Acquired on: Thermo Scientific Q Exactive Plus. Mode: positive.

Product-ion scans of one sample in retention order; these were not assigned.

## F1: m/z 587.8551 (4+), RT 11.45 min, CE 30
BEGIN PEAKS
168.1071:49
175.0967:43
177.1123:376
193.0497:771
194.0532:83
199.1255:123
221.1386:183
229.6522:60
237.0762:999
238.0796:129
243.1519:65
251.6650:53
265.1648:51
281.1023:142
325.1283:66
369.1549:59
583.6023:45
583.8506:90
584.1020:54
777.7960:62
778.1310:84
778.4642:82
END PEAKS

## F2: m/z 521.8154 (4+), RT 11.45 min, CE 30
BEGIN PEAKS
149.0235:331
154.0624:142
155.0992:172
176.0756:445
177.1123:999
193.0498:750
198.0890:274
199.1251:295
221.1386:507
229.6524:137
237.0763:473
243.1519:145
265.1642:141
281.1024:823
295.1487:155
317.1610:150
325.1287:629
326.1330:167
339.1729:134
369.1550:427
413.1807:244
513.5532:134
END PEAKS

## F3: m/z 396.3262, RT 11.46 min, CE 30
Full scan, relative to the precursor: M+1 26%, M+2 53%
BEGIN PEAKS
97.4236:11
101.0598:11
396.3263:999
END PEAKS

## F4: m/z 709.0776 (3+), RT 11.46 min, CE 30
BEGIN PEAKS
146.0941:61
149.0236:323
175.0966:60
176.0761:50
177.1123:390
193.0497:780
194.0535:72
199.1253:95
221.1386:145
229.6519:55
237.0761:999
238.0791:97
243.1512:51
251.0552:55
281.1024:297
295.0824:51
325.1291:184
369.1550:124
413.1833:51
697.4014:74
703.4021:51
709.0794:263
END PEAKS

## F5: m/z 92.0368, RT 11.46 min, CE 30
BEGIN PEAKS
52.0189:999
59.9308:272
65.0266:168
89.0019:842
END PEAKS

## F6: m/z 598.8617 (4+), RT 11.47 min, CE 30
BEGIN PEAKS
176.0756:62
177.1122:396
193.0496:675
194.0529:80
199.1253:138
221.1386:198
229.6520:51
237.0759:999
238.0793:141
243.1516:73
251.6648:58
281.1023:209
325.1286:120
369.1546:77
590.8180:50
594.6063:67
594.8565:113
595.1061:77
714.1149:54
792.4716:54
792.8064:82
793.1387:56
END PEAKS

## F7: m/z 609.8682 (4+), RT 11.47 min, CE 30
BEGIN PEAKS
168.1067:48
175.0963:51
177.1122:412
180.1019:75
193.0496:786
194.0530:79
199.1254:133
221.1387:211
229.6517:68
237.0759:999
238.0794:141
243.1515:73
251.6652:53
265.1649:51
281.1023:162
325.1291:75
369.1551:66
605.6102:62
605.8630:107
606.1135:66
728.7928:61
807.4822:65
END PEAKS

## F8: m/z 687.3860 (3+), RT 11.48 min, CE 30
BEGIN PEAKS
146.0939:56
149.0235:245
155.0992:117
168.1068:50
175.0970:62
176.0755:64
177.1121:410
193.0497:579
194.0523:49
198.0891:58
199.1254:153
221.1386:216
237.0759:999
238.0789:99
243.1510:59
265.1648:64
281.1023:372
283.1745:53
325.1291:197
369.1555:107
664.8731:50
687.3854:917
END PEAKS

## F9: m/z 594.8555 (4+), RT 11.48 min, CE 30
BEGIN PEAKS
168.1071:78
175.0965:80
177.1122:743
193.0497:738
194.0528:99
198.0890:69
199.1255:221
207.6395:62
221.1387:401
221.6410:67
229.6516:101
237.0761:999
238.0793:171
243.1516:155
251.6648:101
265.1651:91
273.6783:86
281.1026:208
283.1749:91
325.1287:121
327.2015:56
369.1555:88
END PEAKS

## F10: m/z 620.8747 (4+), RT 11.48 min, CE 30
BEGIN PEAKS
176.0755:66
177.1122:370
193.0496:758
194.0532:77
199.1253:110
221.1386:184
229.6521:59
237.0760:999
238.0794:129
243.1514:63
251.6644:47
265.1646:48
273.6781:51
281.1023:209
283.1753:47
325.1285:129
369.1545:80
616.6188:81
616.8689:142
617.1219:79
620.8751:46
743.4691:65
END PEAKS

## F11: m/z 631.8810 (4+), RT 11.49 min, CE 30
BEGIN PEAKS
175.0964:43
176.0756:47
177.1122:354
193.0496:684
194.0531:75
199.1253:111
221.1386:179
229.6519:56
237.0760:999
238.0792:127
243.1518:67
251.6648:59
273.6776:51
281.1023:159
325.1284:77
369.1545:53
627.6265:94
627.8760:164
628.1256:94
631.8825:43
757.8040:45
758.1426:65
END PEAKS

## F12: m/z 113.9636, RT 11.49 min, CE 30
BEGIN PEAKS
52.3853:122
55.1860:116
67.1762:103
67.7966:999
67.8006:168
71.3059:116
97.4239:646
END PEAKS
